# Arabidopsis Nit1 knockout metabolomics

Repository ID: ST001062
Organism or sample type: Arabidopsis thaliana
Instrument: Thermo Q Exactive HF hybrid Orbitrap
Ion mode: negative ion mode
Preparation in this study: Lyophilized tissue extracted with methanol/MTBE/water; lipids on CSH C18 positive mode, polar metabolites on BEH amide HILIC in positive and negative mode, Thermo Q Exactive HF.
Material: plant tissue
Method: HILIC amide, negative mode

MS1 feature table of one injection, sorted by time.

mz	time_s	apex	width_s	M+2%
111.008	390	5.5e5	2	-
369.083	390	6.7e5	3	-
264.088	390	2.8e5	3	-
101.023	391	4.0e5	3	-
146.965	392	1.3e6	8	-
182.031	392	3.2e5	6	-
404.069	392	2.8e5	2	-
571.290	392	2.6e5	2	-
357.141	392	2.3e5	3	-
247.072	392	1.5e6	2	-
310.068	392	4.7e5	2	-
332.051	392	2.2e5	2	-
439.100	392	2.1e5	2	-
214.880	393	6.4e5	13	-
187.860	394	2.0e6	2	56
96.959	394	2.2e6	2	-
572.061	395	8.8e5	2	15
320.959	395	4.3e5	2	-
241.002	395	2.8e5	2	-
256.822	395	2.5e5	3	-
219.845	395	2.3e5	3	-
123.026	395	5.5e5	3	-
215.868	395	3.5e5	2	-
172.842	395	2.8e5	2	-
496.098	395	2.7e5	3	-
123.029	395	2.7e5	3	-
174.839	395	2.3e5	2	-
179.840	395	2.3e5	2	-
205.839	395	8.2e5	3	-
207.836	395	7.4e5	3	-
133.013	395	7.0e5	1	-
250.094	395	7.0e5	4	-
209.834	395	2.3e5	2	-
125.872	395	2.3e5	3	-
92.927	396	9.8e5	2	-
250.036	396	7.8e5	3	-
550.062	396	5.0e5	2	-
361.187	396	3.6e5	2	-
115.920	396	2.6e5	12	-
345.156	396	2.4e5	2	-
552.060	396	2.4e5	2	-
100.003	396	3.4e6	2	-
72.992	396	2.1e6	2	-
100.932	396	8.9e5	10	-
162.841	396	8.6e5	3	-
279.051	396	8.1e5	2	-
247.072	396	8.0e5	3	-
245.007	396	5.4e5	3	-
209.989	396	3.9e5	4	-
280.068	396	3.8e5	2	-
217.108	396	3.4e5	2	-
159.844	396	3.3e5	4	-
144.001	396	2.9e5	4	-
121.028	396	2.8e5	4	-
116.927	396	2.8e5	8	-
214.072	396	2.6e5	3	-
132.899	396	2.6e5	3	-
369.083	396	2.5e5	2	-
355.067	396	2.4e5	2	-
268.902	396	2.1e5	3	-
233.030	397	2.4e6	5	-
337.104	397	2.0e6	2	21
228.037	397	1.6e6	4	-
161.045	397	1.2e6	13	30
108.901	397	1.0e6	4	-
507.141	397	9.4e5	4	-
217.029	397	8.2e5	3	-
562.134	397	7.9e5	3	30
164.839	397	7.2e5	4	-
183.015	397	6.6e5	4	-
226.983	397	6.5e5	4	-
226.933	397	6.4e5	3	-
526.157	397	6.2e5	2	-
161.841	397	5.9e5	4	-
174.012	397	5.8e5	4	-
130.888	397	4.8e5	3	-
163.839	397	4.1e5	4	-
373.081	397	4.0e5	2	-
286.912	397	3.8e5	3	-
96.968	397	3.6e5	4	-
166.836	397	3.4e5	2	-
154.849	397	3.2e5	2	-
226.979	397	2.9e5	4	-
171.029	397	2.8e5	4	-
215.020	397	2.8e5	4	-
329.101	397	2.6e5	3	-
73.028	397	2.6e5	2	-
142.050	397	2.5e5	6	-
477.260	397	2.5e5	1	-
171.040	397	2.4e5	3	-
157.907	397	2.3e5	4	-
174.953	397	2.3e5	4	-
172.957	397	2.2e5	3	-
226.986	397	7.1e5	4	-
128.891	397	6.2e5	3	-
367.094	397	4.5e5	3	-
236.929	397	3.9e5	3	-
163.024	397	3.9e5	4	-
156.846	397	3.3e5	4	-
84.777	397	2.8e5	3	-
